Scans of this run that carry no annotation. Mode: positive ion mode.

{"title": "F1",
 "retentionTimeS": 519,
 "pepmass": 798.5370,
 "productMz": [104.1072,125.0000,184.0717,185.0751,239.1198,315.2191,316.2272,353.1918,369.3083,381.3005,383.3491,385.2225,401.2407,401.3452,432.3443,477.3316,482.3599,547.7356,556.3533,590.3116,737.4698,796.5371],
 "rel_int": [0.088,0.085,1.000,0.099,0.088,0.117,0.085,0.084,0.087,0.218,0.088,0.126,0.091,0.096,0.087,0.085,0.123,0.090,0.096,0.098,0.088,0.308]}

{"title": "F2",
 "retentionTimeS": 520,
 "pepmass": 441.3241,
 "productMz": [107.0847,121.0994,127.1205,157.0968,195.0221,195.0916,199.1458,203.1368,215.0990,225.1583,239.0892,243.1063,245.1150,247.1758,315.2184,355.2259,383.3182,400.3553,401.3036,422.3189,424.3566,439.3171],
 "rel_int": [0.548,0.516,0.591,0.494,0.602,0.570,0.731,0.484,0.494,0.613,0.527,0.613,0.634,0.591,0.591,0.538,0.473,0.505,0.581,0.505,0.559,1.000]}

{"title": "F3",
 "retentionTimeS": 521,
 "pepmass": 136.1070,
 "productMz": [92.0513,93.0698,94.0640,106.0686,119.0733,120.0819,120.1053,121.0876,121.1260,122.0851,132.0778,134.0498,134.0961],
 "rel_int": [0.117,0.088,0.117,0.123,0.123,0.505,0.043,1.000,0.039,0.216,0.109,0.117,0.265]}

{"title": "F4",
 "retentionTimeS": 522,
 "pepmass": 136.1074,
 "productMz": [92.0530,94.0649,103.0570,105.0537,106.0651,108.0715,118.0593,120.0791,120.1051,121.0879,122.0898,123.0852,130.9638,134.0967],
 "rel_int": [0.113,0.091,0.173,0.100,0.286,0.110,0.128,0.455,0.123,1.000,0.405,0.121,0.110,0.208]}

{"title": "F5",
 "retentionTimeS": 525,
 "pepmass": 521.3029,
 "productMz": [175.1426,192.1780,194.9301,220.1248,239.0827,341.3008,423.3292,424.3166,453.3316,453.3935,454.3365,455.3390,459.2247,464.3910,471.3367,478.3120,481.3723,482.8099,498.6052,517.9830,518.3182,519.3454],
 "rel_int": [0.065,0.069,0.056,0.075,0.060,0.146,0.067,0.068,1.000,0.064,0.494,0.269,0.059,0.060,0.072,0.059,0.062,0.057,0.095,0.062,0.064,0.062]}

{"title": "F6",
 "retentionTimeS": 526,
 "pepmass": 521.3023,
 "productMz": [126.0168,135.0814,159.0837,183.0601,184.0610,235.1330,255.0980,263.1129,274.9153,384.2853,385.2378,419.3265,423.2316,449.2368,453.3314,454.3355,455.3341,477.3383,481.3582,487.2814,502.3326,519.3389],
 "rel_int": [0.086,0.076,0.074,0.106,0.066,0.063,0.079,0.060,0.060,0.061,0.067,0.066,0.079,0.067,1.000,0.356,0.060,0.070,0.091,0.070,0.063,0.189]}

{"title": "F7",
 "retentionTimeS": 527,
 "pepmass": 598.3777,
 "productMz": [145.9933,200.9549,250.1603,287.0408,289.1554,328.9168,382.2670,383.3534,418.2513,424.3418,439.3539,449.3001,451.3061,464.3575,466.3452,479.4320,495.2610,527.1096,531.2207,555.2419,567.3356,596.4404],
 "rel_int": [0.723,0.764,0.764,0.778,0.750,0.723,0.806,0.708,0.834,0.694,0.764,0.681,0.736,1.000,0.708,0.958,0.972,0.667,0.653,0.806,0.723,0.625]}

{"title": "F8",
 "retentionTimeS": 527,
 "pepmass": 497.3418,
 "productMz": [158.9657,169.1040,184.0718,211.0698,213.9477,226.9532,241.1956,293.2068,325.1308,328.2242,337.6618,353.8807,453.3351,453.4140,454.3337,454.4147,455.3435,456.3483,457.2317,480.3336,482.3604,494.4109],
 "rel_int": [0.590,0.172,0.141,0.138,0.167,0.285,0.161,0.150,0.141,0.147,0.138,0.164,1.000,0.212,0.955,0.150,0.271,0.147,0.138,0.147,0.153,0.161]}

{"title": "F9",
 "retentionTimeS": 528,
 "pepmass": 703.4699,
 "productMz": [167.1068,200.9558,226.1868,226.9501,227.9591,302.1408,305.1614,306.2923,308.1271,361.2376,362.9270,382.2008,390.1595,422.2985,425.3427,439.1953,451.3229,463.1917,599.4229,603.4298,662.4546,701.4336],
 "rel_int": [0.717,0.566,0.566,1.000,0.566,0.620,0.641,0.935,0.837,0.544,0.750,0.576,0.598,0.587,0.555,0.544,0.555,0.685,0.826,0.598,0.587,0.555]}

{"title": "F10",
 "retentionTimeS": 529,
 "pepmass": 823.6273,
 "productMz": [129.0663,184.0720,201.1275,294.9365,336.9326,358.3227,399.8929,401.3377,407.2893,423.3224,424.1473,424.3256,425.3296,441.3338,442.3355,443.3405,463.3406,642.3699,756.5169,763.4944,766.4676,821.5615],
 "rel_int": [0.027,0.092,0.024,0.026,0.025,0.028,0.033,0.043,0.023,1.000,0.030,0.367,0.062,0.363,0.069,0.070,0.023,0.024,0.027,0.024,0.025,0.040]}

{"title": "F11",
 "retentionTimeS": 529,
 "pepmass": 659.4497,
 "productMz": [110.0956,126.0366,200.9526,226.9592,248.0616,260.1572,261.1758,262.2509,292.2630,293.1721,301.1310,345.1515,377.1705,409.3442,431.3347,463.7434,516.4718,517.4805,534.4854,535.4960,583.3568,590.4656],
 "rel_int": [0.254,0.225,0.212,0.221,0.221,0.238,0.238,0.588,0.221,0.217,0.221,0.225,0.242,0.221,0.271,0.233,0.754,0.429,1.000,0.517,0.292,0.254]}

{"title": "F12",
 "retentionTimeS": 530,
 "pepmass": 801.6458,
 "productMz": [159.0658,184.0720,200.9494,267.0784,278.2510,289.2090,310.3102,348.1046,352.8960,399.3310,401.3405,402.3449,403.2740,403.3456,408.2980,414.9318,424.2097,432.1411,547.3252,761.3226,799.3344,799.4720],
 "rel_int": [0.114,0.581,0.105,0.107,0.114,0.107,0.101,0.101,0.120,0.118,1.000,0.246,0.110,0.191,0.107,0.101,0.116,0.116,0.105,0.149,0.108,0.123]}

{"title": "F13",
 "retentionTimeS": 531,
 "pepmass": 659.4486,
 "productMz": [149.0655,185.1127,198.1473,226.9476,239.2431,245.2335,262.2514,271.0092,279.2483,301.1385,317.0926,347.1776,347.2221,373.2315,407.2660,437.6826,476.3504,502.3056,516.4693,534.4887,536.4913,657.4322],
 "rel_int": [0.488,0.448,0.408,0.608,0.464,0.408,0.416,0.424,0.424,0.464,0.480,0.416,0.432,0.432,0.504,0.448,0.496,0.472,1.000,0.600,0.448,0.440]}

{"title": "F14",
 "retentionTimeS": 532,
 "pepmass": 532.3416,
 "productMz": [140.0058,152.0789,192.0706,193.0897,220.0984,226.9595,229.1535,231.0977,242.9294,262.9158,297.1901,303.0996,350.2136,355.2220,380.3470,399.3325,445.3306,463.3242,465.3381,466.3259,507.3313,524.8181],
 "rel_int": [0.573,0.719,0.561,1.000,0.683,0.646,0.622,0.792,0.622,0.707,0.609,0.609,0.683,0.634,0.561,0.573,0.573,0.670,0.805,0.634,0.927,0.573]}

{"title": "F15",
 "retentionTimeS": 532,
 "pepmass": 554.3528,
 "productMz": [123.0408,166.0895,197.0813,200.9529,201.9584,216.9271,230.1034,280.8901,282.9452,285.2463,347.1700,402.2769,464.3357,474.9365,485.3035,485.3487,486.3194,508.4974,511.2611,524.4397,535.4874,552.4828],
 "rel_int": [0.573,0.539,0.470,0.444,0.436,0.393,0.402,0.453,0.419,0.470,0.444,0.522,0.444,0.427,0.478,1.000,0.470,0.436,0.444,0.530,0.496,0.402]}

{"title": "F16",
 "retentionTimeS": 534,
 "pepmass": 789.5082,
 "productMz": [184.0722,185.0782,217.0818,226.9500,243.9306,287.1747,300.0988,316.3123,341.1400,353.1310,362.9219,378.9102,392.1537,446.9032,455.3765,497.1477,585.3161,605.3456,661.4510,725.4735,746.5566,787.4904],
 "rel_int": [1.000,0.174,0.162,0.243,0.168,0.178,0.190,0.174,0.165,0.237,0.162,0.386,0.171,0.199,0.162,0.171,0.165,0.181,0.181,0.174,0.174,0.168]}

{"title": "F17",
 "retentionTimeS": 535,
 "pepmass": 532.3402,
 "productMz": [179.0253,182.0442,200.9558,201.0884,209.0478,234.1179,262.9192,264.9269,367.3455,370.3458,380.3394,382.2164,405.2403,420.3010,457.2359,465.3243,465.3614,467.3298,529.3279,529.3937,530.3572,530.4274],
 "rel_int": [0.372,0.708,0.549,0.372,0.460,0.504,0.345,0.398,0.611,0.354,0.372,0.354,0.425,0.425,0.407,0.877,0.372,0.487,0.460,1.000,0.469,0.416]}

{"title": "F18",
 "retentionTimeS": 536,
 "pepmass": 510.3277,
 "productMz": [104.1071,164.0872,165.1290,190.9194,201.0882,221.1299,226.9474,249.1161,258.9103,293.1315,368.3375,441.3306,442.3272,452.3504,454.3462,458.1167,464.3268,467.3486,468.3520,471.3087,472.3462,488.3533],
 "rel_int": [0.615,0.567,0.461,0.500,0.634,0.480,0.961,0.625,0.490,0.461,0.471,0.644,1.000,0.625,0.500,0.461,0.538,0.663,0.461,0.500,0.567,0.480]}

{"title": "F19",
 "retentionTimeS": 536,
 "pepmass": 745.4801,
 "productMz": [158.9594,184.0714,200.9532,209.1282,226.9480,262.0533,280.0168,311.9323,330.1845,336.9253,375.3217,401.2235,404.9100,443.3042,461.8942,491.3661,511.7875,512.4630,533.3896,629.3951,664.1863,741.0927],
 "rel_int": [0.418,1.000,0.537,0.493,0.687,0.403,0.396,0.530,0.530,0.627,0.418,0.418,0.724,0.381,0.418,0.381,0.388,0.440,0.470,0.582,0.418,0.403]}

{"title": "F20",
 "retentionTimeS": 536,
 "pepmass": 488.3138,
 "productMz": [99.0827,102.0643,109.0583,127.1451,163.0691,183.1143,188.0866,200.9482,203.0487,216.9240,218.9159,224.1111,226.9414,227.1003,230.2029,233.7311,234.1055,245.1320,377.2056,397.3542,449.3333,454.8554],
 "rel_int": [0.542,0.649,0.628,0.649,0.532,0.585,0.479,1.000,0.458,0.500,0.511,0.606,0.458,0.479,0.468,0.468,0.511,0.596,0.521,0.479,0.479,0.468]}

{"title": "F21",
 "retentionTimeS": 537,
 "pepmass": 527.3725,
 "productMz": [109.0625,123.0805,141.1241,158.9655,184.0715,195.0581,223.1350,239.0428,240.9203,265.1761,283.0153,283.2613,285.2697,302.2408,312.2311,436.2344,465.3137,497.3574,508.4702,509.3322,510.4377,525.3103],
 "rel_int": [0.866,0.731,0.866,0.687,0.761,0.836,0.672,0.777,0.970,0.642,0.866,0.851,0.851,0.777,0.777,0.747,0.657,0.672,0.911,0.791,0.896,1.000]}

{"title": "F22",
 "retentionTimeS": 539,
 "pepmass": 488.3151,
 "productMz": [150.1266,179.0623,200.9514,206.1115,208.0622,209.0764,212.0363,226.9511,229.1081,233.1122,239.1567,282.2726,292.1544,347.2143,349.1565,432.3566,435.2332,439.3324,449.3059,453.3753,485.3683,486.2445],
 "rel_int": [0.445,0.834,0.456,0.534,0.678,0.711,0.534,0.534,0.622,0.611,0.778,0.511,0.634,0.589,0.489,0.522,0.534,0.667,0.622,0.711,1.000,0.645]}

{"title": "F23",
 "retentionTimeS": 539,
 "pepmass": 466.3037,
 "productMz": [125.1290,149.1285,169.0416,181.0786,230.1395,262.9286,281.1035,303.2103,324.1299,329.2415,330.2484,341.1960,344.1985,399.3004,409.3083,425.2979,425.3299,426.3418,432.2780,443.4424,448.8440,464.2783],
 "rel_int": [0.440,0.585,0.483,0.449,0.475,0.415,0.449,0.458,0.432,1.000,0.763,0.424,0.398,0.475,0.619,0.517,0.576,0.390,0.458,0.424,0.551,0.390]}

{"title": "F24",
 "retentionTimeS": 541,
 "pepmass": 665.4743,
 "productMz": [131.0729,148.0122,194.0754,226.9484,237.1145,247.0849,251.1262,261.0539,278.1915,301.3040,382.2122,408.2060,421.2927,438.3153,449.7765,463.3197,540.4743,541.4784,542.4824,558.4826,559.4841,663.7530],
 "rel_int": [0.067,0.853,0.075,0.126,0.079,0.102,0.078,0.067,0.076,0.080,0.093,0.083,0.070,0.073,0.089,0.087,1.000,0.468,0.149,0.505,0.364,0.069]}

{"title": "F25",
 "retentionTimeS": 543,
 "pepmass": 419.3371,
 "productMz": [105.0683,107.0870,109.1006,111.1136,119.0856,130.0744,131.0836,133.0992,135.1155,145.1002,147.1149,157.1020,159.1148,161.1336,173.1316,191.1426,225.1623,253.1913,271.2405,365.3192,366.3311,383.3286],
 "rel_int": [0.465,0.329,0.288,0.235,0.256,0.262,0.258,0.272,0.306,0.460,0.290,0.893,0.832,0.282,0.698,0.239,0.375,0.343,0.347,1.000,0.446,0.343]}

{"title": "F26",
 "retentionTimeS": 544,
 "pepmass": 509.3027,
 "productMz": [104.1029,191.0731,195.1050,205.1124,239.2364,327.2398,342.1851,375.1747,441.2779,441.3312,442.3366,443.3413,444.0581,446.0776,447.2722,461.2779,463.3127,463.7646,467.3071,489.3603,507.3684,509.2956],
 "rel_int": [0.058,0.074,0.083,0.052,0.047,0.042,0.069,0.053,0.046,1.000,0.150,0.066,0.052,0.051,0.048,0.052,0.071,0.054,0.083,0.052,0.170,0.082]}

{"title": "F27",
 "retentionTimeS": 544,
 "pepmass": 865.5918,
 "productMz": [164.0819,175.1030,184.0681,226.9531,279.1213,329.1253,347.2472,441.3268,442.3399,447.3036,449.3706,450.3191,451.3267,452.3244,455.3428,498.3292,568.4249,640.4139,652.3294,659.4496,795.5715,863.5822],
 "rel_int": [0.401,0.367,0.809,0.639,0.442,0.428,0.381,1.000,0.585,0.510,0.966,0.374,0.381,0.381,0.381,0.374,0.367,0.374,0.449,0.374,0.490,0.456]}

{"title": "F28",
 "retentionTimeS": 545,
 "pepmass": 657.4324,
 "productMz": [90.9811,113.0832,154.0957,163.0821,171.1157,226.9536,271.1732,315.2632,345.0526,362.9192,400.1566,401.1525,438.5077,453.2490,524.3310,539.4263,559.4472,574.3636,654.4206,655.3822,655.4493,655.4919],
 "rel_int": [0.848,0.676,0.596,0.485,0.576,0.505,0.596,0.525,0.505,1.000,0.636,0.697,0.465,0.626,0.646,0.515,0.515,0.475,0.485,0.465,0.777,0.586]}

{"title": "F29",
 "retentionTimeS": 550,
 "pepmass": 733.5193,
 "productMz": [142.1354,184.0728,189.0731,191.1008,191.1228,211.1707,226.9503,254.1386,283.1291,306.8912,323.9686,391.9102,393.2922,394.2927,394.3883,395.2955,420.3127,551.4666,551.5023,620.4972,695.8200,731.4816],
 "rel_int": [0.097,0.228,0.082,0.086,0.092,0.097,0.139,0.084,0.079,0.087,0.084,0.094,1.000,0.089,0.092,0.217,0.079,0.185,0.081,0.100,0.084,0.100]}

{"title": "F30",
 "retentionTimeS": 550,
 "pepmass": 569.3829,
 "productMz": [132.0818,146.0700,152.0395,158.9611,200.1494,221.1387,226.9516,228.9545,263.1706,294.9400,305.2305,315.1917,333.1237,335.1464,339.1550,360.3261,406.3101,431.2151,445.2743,483.2473,500.3354,505.3336],
 "rel_int": [0.293,0.293,0.264,0.221,0.240,0.274,1.000,0.346,0.221,0.288,0.264,0.481,0.303,0.255,0.226,0.226,0.245,0.255,0.240,0.356,0.259,0.255]}

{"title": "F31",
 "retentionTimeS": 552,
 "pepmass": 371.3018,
 "productMz": [101.0598,102.0633,109.0690,111.0440,112.0521,113.0495,129.0545,129.1618,130.9775,135.0769,147.0661,199.1574,205.1275,305.1688,326.3417,353.2002],
 "rel_int": [0.710,0.171,0.069,0.959,0.165,0.067,1.000,0.032,0.041,0.070,0.079,0.085,0.041,0.064,0.064,0.072]}

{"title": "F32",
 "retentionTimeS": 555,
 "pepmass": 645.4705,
 "productMz": [173.0706,184.1226,226.9495,249.1503,262.2530,289.1513,294.8714,314.2948,325.2161,337.2150,342.2993,362.2890,443.2450,500.4809,501.4829,518.4928,519.4931,521.5239,526.4323,547.4330,577.3898,643.4211],
 "rel_int": [0.173,0.173,0.294,0.170,0.282,0.213,0.179,0.193,0.170,0.181,0.176,0.167,0.179,0.472,0.386,1.000,0.737,0.199,0.176,0.291,0.187,0.207]}

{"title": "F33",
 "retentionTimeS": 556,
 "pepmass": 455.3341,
 "productMz": [153.0864,159.0757,184.9769,197.1088,201.0850,217.1553,237.1661,301.1332,302.1365,303.1509,336.9299,387.2705,409.3399,413.2697,415.2721,424.3693,444.2635,449.8642,452.5194,453.3279,453.3703,453.5261],
 "rel_int": [0.345,0.309,0.324,0.352,0.316,0.359,0.316,1.000,0.431,0.359,0.431,0.280,0.388,0.273,0.237,0.367,0.252,0.252,0.834,0.561,0.338,0.532]}

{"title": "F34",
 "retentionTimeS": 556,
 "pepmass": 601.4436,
 "productMz": [150.1239,155.0701,158.9643,173.0758,189.1167,191.1418,226.9500,249.1628,251.1931,278.1014,313.2723,315.1562,326.0671,329.2516,347.1507,434.2615,437.2776,505.3418,530.3434,535.4061,567.3434,599.4661],
 "rel_int": [0.481,0.529,1.000,0.538,0.519,0.529,0.702,0.471,0.461,0.625,0.529,0.548,0.577,0.481,0.548,0.625,0.461,0.625,0.461,0.490,0.577,0.510]}

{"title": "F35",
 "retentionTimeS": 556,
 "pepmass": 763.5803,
 "productMz": [123.0406,184.0724,200.9474,250.0790,298.2505,301.1342,334.0538,341.2726,353.8984,393.2951,394.3021,395.3046,421.9662,436.3168,461.3504,496.3141,548.4334,647.2966,695.4202,752.8235,759.4523,760.5788],
 "rel_int": [0.083,0.430,0.254,0.098,0.100,0.090,0.093,0.110,0.086,1.000,0.414,0.202,0.088,0.141,0.114,0.107,0.086,0.093,0.085,0.090,0.100,0.156]}

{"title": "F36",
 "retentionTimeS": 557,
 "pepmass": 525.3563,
 "productMz": [149.0505,200.9496,217.2051,244.0717,250.9188,252.8685,254.9606,309.1646,440.2457,451.3005,451.5246,455.3460,456.3508,457.3503,458.3417,460.3678,467.3844,477.3195,482.3765,488.4492,521.9758,522.3760],
 "rel_int": [0.058,0.137,0.059,0.069,0.066,0.092,0.058,0.059,0.095,0.058,0.058,1.000,0.318,0.141,0.059,0.071,0.075,0.068,0.061,0.061,0.082,0.076]}

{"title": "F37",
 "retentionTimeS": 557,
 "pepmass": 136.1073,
 "productMz": [91.0472,92.0506,93.0692,104.0439,106.0650,107.0864,115.0594,117.0533,118.0610,120.0806,121.0873,121.1384,121.8996,122.0919,134.0953,136.1096],
 "rel_int": [0.099,0.091,0.108,0.086,0.296,0.084,0.034,0.112,0.117,0.797,1.000,0.032,0.039,0.255,0.270,0.527]}

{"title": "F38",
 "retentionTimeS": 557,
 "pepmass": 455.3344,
 "productMz": [119.0816,123.1155,126.9608,153.0863,173.0992,200.9663,216.9235,221.1500,229.1158,237.1291,301.1477,311.1306,372.6844,383.1766,387.4347,394.2175,410.2419,413.3354,439.3188,452.5265,453.3451,453.5257],
 "rel_int": [0.600,0.585,0.569,0.631,0.600,0.785,0.616,0.954,0.785,0.600,0.692,0.661,0.661,0.754,0.908,0.708,0.600,0.723,0.661,0.692,0.723,1.000]}

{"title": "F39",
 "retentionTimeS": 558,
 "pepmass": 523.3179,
 "productMz": [123.1177,146.9851,184.0765,191.0701,215.1596,226.9528,249.1563,269.1113,365.0629,392.3310,395.1901,407.2163,438.3766,454.6802,455.3489,455.4317,456.3554,457.4896,460.0173,473.3490,481.3723,497.3606],
 "rel_int": [0.112,0.120,0.088,0.096,0.094,0.092,0.104,0.098,0.100,0.090,0.131,0.082,0.090,0.090,1.000,0.090,0.324,0.112,0.100,0.114,0.100,0.104]}

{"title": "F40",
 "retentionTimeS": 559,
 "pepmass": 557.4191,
 "productMz": [148.1190,150.1239,158.9602,164.1124,191.0758,200.9516,216.9225,217.1142,239.1963,264.2625,284.2952,286.3054,337.2879,371.8400,391.3228,408.1207,463.3102,488.3524,489.1092,509.3178,510.3109,555.3387],
 "rel_int": [0.372,0.605,0.582,0.523,0.710,0.570,1.000,0.500,0.640,0.372,0.605,0.407,0.535,0.570,0.698,0.570,0.361,0.454,0.407,0.384,0.419,0.512]}

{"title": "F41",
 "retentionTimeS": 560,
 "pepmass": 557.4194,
 "productMz": [109.1037,158.9614,190.0921,200.9559,215.0983,216.9174,218.9183,226.9516,275.1156,293.0626,300.1539,301.1063,331.2079,332.2953,398.2026,421.2670,469.3264,487.3322,487.3651,489.3465,548.7825,555.3191],
 "rel_int": [0.373,0.425,0.328,1.000,0.336,0.440,0.336,0.761,0.321,0.388,0.321,0.343,0.336,0.328,0.366,0.463,0.403,0.440,0.343,0.336,0.410,0.343]}

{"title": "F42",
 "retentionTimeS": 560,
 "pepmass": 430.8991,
 "productMz": [110.0871,147.1106,153.0961,158.9626,166.0249,173.1332,226.9491,315.2937,317.2083,344.3084,345.3175,379.3451,383.3403,391.2181,411.3673,414.3508,415.3593,428.3426,429.3257],
 "rel_int": [0.183,0.146,0.144,1.000,0.151,0.166,0.277,0.094,0.102,0.062,0.109,0.047,0.084,0.067,0.102,0.317,0.119,0.104,0.111]}

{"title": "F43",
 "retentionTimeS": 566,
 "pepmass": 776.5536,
 "productMz": [104.1097,135.1050,184.0738,184.1103,185.0748,186.0787,200.9549,224.0974,226.9502,262.0851,301.1362,310.9209,321.1895,363.2819,417.3743,455.2908,721.4803,758.5723,759.5802,773.5390,774.5493,774.6244],
 "rel_int": [0.085,0.068,1.000,0.069,0.121,0.080,0.067,0.070,0.126,0.081,0.067,0.065,0.072,0.068,0.066,0.086,0.066,0.183,0.179,0.511,0.586,0.070]}

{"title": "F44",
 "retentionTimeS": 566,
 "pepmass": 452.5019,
 "productMz": [97.0631,123.9393,135.0842,147.0835,163.1055,184.0752,193.0823,199.1494,216.1111,226.9516,227.1735,228.2686,242.2796,256.2956,301.1397,354.2379,395.2367,397.3563,413.2746,415.2384,415.3439,436.9644],
 "rel_int": [0.490,0.480,0.591,0.632,0.653,0.490,0.439,0.480,0.510,0.602,0.561,0.561,0.571,0.439,1.000,0.561,0.490,0.551,0.581,0.449,0.541,0.449]}

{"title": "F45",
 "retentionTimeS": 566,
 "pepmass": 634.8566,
 "productMz": [125.0607,134.9986,158.9657,173.0979,183.1395,226.9526,227.9541,243.1167,249.1111,298.1941,311.1716,354.0768,362.9219,434.8993,461.3237,497.3379,505.2156,528.4056,530.3333,546.4070,567.4089,590.4596],
 "rel_int": [0.090,0.104,0.282,0.092,0.097,1.000,0.101,0.090,0.110,0.097,0.086,0.115,0.166,0.101,0.092,0.095,0.103,0.094,0.095,0.103,0.122,0.110]}

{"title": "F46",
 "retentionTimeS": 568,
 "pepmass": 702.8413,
 "productMz": [154.0932,184.0745,226.9506,227.9508,289.1791,294.9379,319.0767,337.0587,362.9296,363.3355,369.1443,430.9168,431.0174,444.8648,456.4023,488.3275,498.9082,509.3283,670.4437,699.4714,700.4432,700.4852],
 "rel_int": [0.168,0.179,1.000,0.171,0.174,0.255,0.177,0.154,0.454,0.154,0.157,0.210,0.171,0.154,0.193,0.171,0.162,0.154,0.162,0.233,0.216,0.162]}

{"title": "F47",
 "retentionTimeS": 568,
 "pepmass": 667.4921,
 "productMz": [130.0028,148.0125,171.0063,200.9524,214.1108,226.9524,249.1195,272.1571,278.1122,283.2601,303.1137,311.9256,348.1201,358.0334,383.1197,542.4927,543.4996,560.4987,561.4992,562.5155,582.4329,665.4217],
 "rel_int": [0.235,0.782,0.378,0.480,0.262,0.471,0.267,0.275,0.249,0.324,0.249,0.302,0.253,0.258,0.240,1.000,0.515,0.604,0.364,0.280,0.315,0.386]}

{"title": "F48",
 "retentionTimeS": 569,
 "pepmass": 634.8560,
 "productMz": [150.1277,158.9649,165.0554,187.1059,226.9509,265.1511,335.2022,345.9039,362.9220,393.2878,424.3140,430.8985,505.3488,535.3442,568.4092,577.3451,587.3964,589.3563,593.4217,609.2873,631.4536,632.5513],
 "rel_int": [0.242,0.302,0.101,0.116,1.000,0.088,0.123,0.088,0.199,0.088,0.092,0.121,0.101,0.092,0.088,0.094,0.088,0.110,0.097,0.094,0.117,0.097]}

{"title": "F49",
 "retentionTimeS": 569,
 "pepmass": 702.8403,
 "productMz": [155.1749,158.9585,200.9534,217.1105,226.9530,227.9566,243.1224,271.1474,285.2504,294.9365,320.8609,327.2989,336.9388,361.2724,362.9280,423.3266,442.3257,473.2738,523.4799,524.4958,603.5778,699.5074],
 "rel_int": [0.093,0.095,0.112,0.116,1.000,0.099,0.107,0.126,0.109,0.246,0.103,0.112,0.097,0.109,0.287,0.116,0.097,0.089,0.184,0.089,0.122,0.099]}

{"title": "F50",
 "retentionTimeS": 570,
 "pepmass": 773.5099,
 "productMz": [158.9613,184.0724,200.9537,226.9527,268.9305,281.9396,294.9757,332.2542,338.1789,353.2682,361.2730,362.9293,380.2050,418.3383,430.9098,509.2897,510.8584,552.3964,587.4581,637.4348,689.5157,758.5723],
 "rel_int": [0.179,0.714,0.218,1.000,0.175,0.175,0.195,0.201,0.182,0.179,0.185,0.357,0.188,0.224,0.257,0.182,0.179,0.195,0.179,0.175,0.221,0.292]}

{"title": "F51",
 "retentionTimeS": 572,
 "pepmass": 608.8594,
 "productMz": [134.9937,169.0395,184.0693,195.1002,200.9513,201.9556,209.1201,226.9538,252.1382,252.8718,270.0014,280.8907,306.2022,310.9777,336.9403,402.3056,449.3302,465.3130,472.2349,473.3340,541.3837,606.4526],
 "rel_int": [0.221,0.163,0.163,0.169,1.000,0.138,0.156,0.457,0.166,0.166,0.166,0.147,0.169,0.190,0.227,0.141,0.150,0.135,0.199,0.172,0.138,0.239]}

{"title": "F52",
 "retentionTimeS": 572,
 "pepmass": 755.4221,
 "productMz": [90.9755,142.9627,184.0693,226.9518,238.9850,329.2313,388.8442,393.2835,404.9044,518.5010,540.8950,542.2175,557.8859,615.3984,617.4984,657.4781,657.5253,658.4780,687.4844,688.4658,734.8582,751.5931],
 "rel_int": [0.271,0.198,0.198,1.000,0.209,0.201,0.205,0.233,0.233,0.201,0.298,0.233,0.240,0.205,0.236,0.496,0.236,0.310,0.302,0.201,0.201,0.205]}

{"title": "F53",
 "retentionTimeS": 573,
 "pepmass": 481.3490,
 "productMz": [147.0796,158.9630,187.0971,207.9068,268.2866,320.2078,353.2478,355.2030,366.4111,385.2724,390.3398,416.2710,434.3369,435.2373,439.3324,440.2255,442.3116,477.2029,478.5415,479.3006,479.3580,479.5403],
 "rel_int": [0.638,0.588,0.812,0.475,0.525,0.825,0.625,0.550,0.638,0.550,0.450,0.750,0.600,0.675,0.425,0.400,0.700,0.400,1.000,0.600,0.638,0.675]}

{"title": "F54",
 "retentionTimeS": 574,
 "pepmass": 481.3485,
 "productMz": [103.0135,124.9332,126.0322,131.0842,133.1016,184.9879,197.1161,216.9269,261.9355,292.1067,313.2798,325.1518,345.2330,390.3240,421.2802,423.3169,441.3030,441.3305,474.2380,478.2685,478.5383,479.3671],
 "rel_int": [0.400,0.408,0.339,0.446,1.000,0.423,0.415,0.408,0.354,0.308,0.362,0.339,0.292,0.377,0.315,0.385,0.331,0.346,0.315,0.431,0.315,0.354]}

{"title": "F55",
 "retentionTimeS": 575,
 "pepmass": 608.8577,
 "productMz": [104.1071,158.0810,158.9670,160.9691,184.0699,200.9513,226.9518,228.9575,265.9661,266.1849,268.9415,270.9740,273.0537,310.9260,333.9488,336.9286,423.3177,481.3723,483.3129,509.4308,535.3791,605.4203],
 "rel_int": [0.168,0.140,0.137,0.170,0.201,1.000,0.159,0.134,0.131,0.145,0.123,0.229,0.123,0.184,0.145,0.335,0.126,0.129,0.207,0.151,0.162,0.184]}

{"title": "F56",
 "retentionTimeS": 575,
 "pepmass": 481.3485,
 "productMz": [140.9558,141.0527,158.9649,164.1198,176.9641,309.1570,343.1274,349.9924,387.2697,395.9021,421.3360,423.3318,439.2933,439.3518,440.3553,441.2517,441.2991,464.4624,468.3228,478.5193,479.3151,479.3624],
 "rel_int": [0.487,0.495,0.433,0.523,0.505,0.649,0.459,0.414,0.459,0.406,0.423,0.388,0.414,1.000,0.478,0.450,0.514,0.342,0.459,0.370,0.631,0.459]}

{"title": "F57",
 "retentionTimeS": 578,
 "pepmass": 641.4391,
 "productMz": [107.9723,158.9635,200.9457,216.9452,228.0257,250.0002,265.1769,280.2641,329.1773,336.2486,336.9387,353.2900,362.9234,430.9438,447.9098,502.5003,504.3827,506.3228,515.3474,518.5012,520.5043,639.4565],
 "rel_int": [0.363,0.425,0.363,0.404,0.363,0.349,0.418,0.480,0.500,0.397,0.370,0.397,0.473,0.439,0.397,0.582,0.425,0.452,0.384,1.000,0.973,0.418]}

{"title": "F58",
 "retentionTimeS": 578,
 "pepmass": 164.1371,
 "productMz": [106.0618,107.0740,108.0795,117.0561,119.0714,120.0818,121.0885,134.0955,134.9983,135.1039,135.9596,136.1059,146.0801,148.1122,149.1202,160.1122],
 "rel_int": [0.080,0.073,0.065,0.083,0.036,0.242,0.215,0.494,0.043,1.000,0.042,0.073,0.059,0.080,0.417,0.050]}

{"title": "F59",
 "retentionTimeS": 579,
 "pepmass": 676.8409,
 "productMz": [129.9864,142.1311,184.0667,200.9519,221.1187,225.0333,226.9521,232.1098,243.9383,265.9610,268.9471,336.9250,337.9404,338.9326,339.1414,368.8849,393.3232,435.3009,445.3778,507.3718,531.3762,674.5064],
 "rel_int": [0.121,0.115,0.107,1.000,0.143,0.123,0.191,0.125,0.109,0.113,0.148,0.441,0.150,0.117,0.113,0.115,0.123,0.121,0.123,0.117,0.131,0.107]}

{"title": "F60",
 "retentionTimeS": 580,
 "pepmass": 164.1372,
 "productMz": [59.9793,91.0552,107.0745,115.0536,118.0637,119.0909,120.0792,121.0882,122.0936,123.9677,132.0592,132.0821,133.0904,134.0956,135.1029,136.1062,137.0570,146.0823,147.1040,148.1116,149.1180,160.0995],
 "rel_int": [0.081,0.130,0.088,0.127,0.162,0.134,0.542,0.127,0.151,0.127,0.088,0.095,0.176,0.729,1.000,0.185,0.074,0.148,0.116,0.329,0.310,0.132]}

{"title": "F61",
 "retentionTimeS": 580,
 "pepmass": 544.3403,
 "productMz": [118.0918,173.1026,200.9522,202.1341,227.1967,227.9563,231.0980,342.8750,343.2289,371.1854,379.9168,389.0677,405.9180,409.1239,432.3698,479.2624,499.4110,510.8209,527.4436,541.1270,541.3889,541.8234],
 "rel_int": [0.694,0.439,1.000,0.459,0.429,0.408,0.439,0.429,0.490,0.429,0.520,0.418,0.469,0.408,0.520,0.561,0.490,0.612,0.571,0.622,0.541,0.735]}

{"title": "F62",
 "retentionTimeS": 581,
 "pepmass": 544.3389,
 "productMz": [130.9908,140.1116,145.0950,173.0759,192.0980,200.9530,226.9565,227.2081,265.9543,266.0549,270.9774,296.1819,320.8667,336.9192,359.8652,402.3123,409.3564,477.3460,500.7270,510.3609,528.6404,541.2477],
 "rel_int": [0.602,0.528,0.519,0.519,0.556,1.000,0.407,0.426,0.472,0.417,0.398,0.491,0.463,0.611,0.417,0.444,0.528,0.463,0.472,0.713,0.417,0.583]}

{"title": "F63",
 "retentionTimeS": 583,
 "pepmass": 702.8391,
 "productMz": [117.0706,193.1197,226.9490,239.9602,265.9605,294.9359,362.9269,363.9227,413.2993,430.9270,462.8691,471.3122,509.8659,518.3492,557.4277,577.5138,618.4704,619.3864,641.4238,654.5065,700.4901,700.5518],
 "rel_int": [0.178,0.120,1.000,0.115,0.139,0.262,0.672,0.203,0.122,0.117,0.132,0.149,0.152,0.130,0.130,0.137,0.117,0.130,0.130,0.152,0.132,0.135]}

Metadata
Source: Acropora yongei
Acquired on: maXis
Material: coral tissue extract
Extract: 70% methanol
Method: C18 UPLC, positive ESI, maXis Q-TOF
Project: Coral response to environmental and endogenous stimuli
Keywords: coral, bleaching, growth, ontogeny
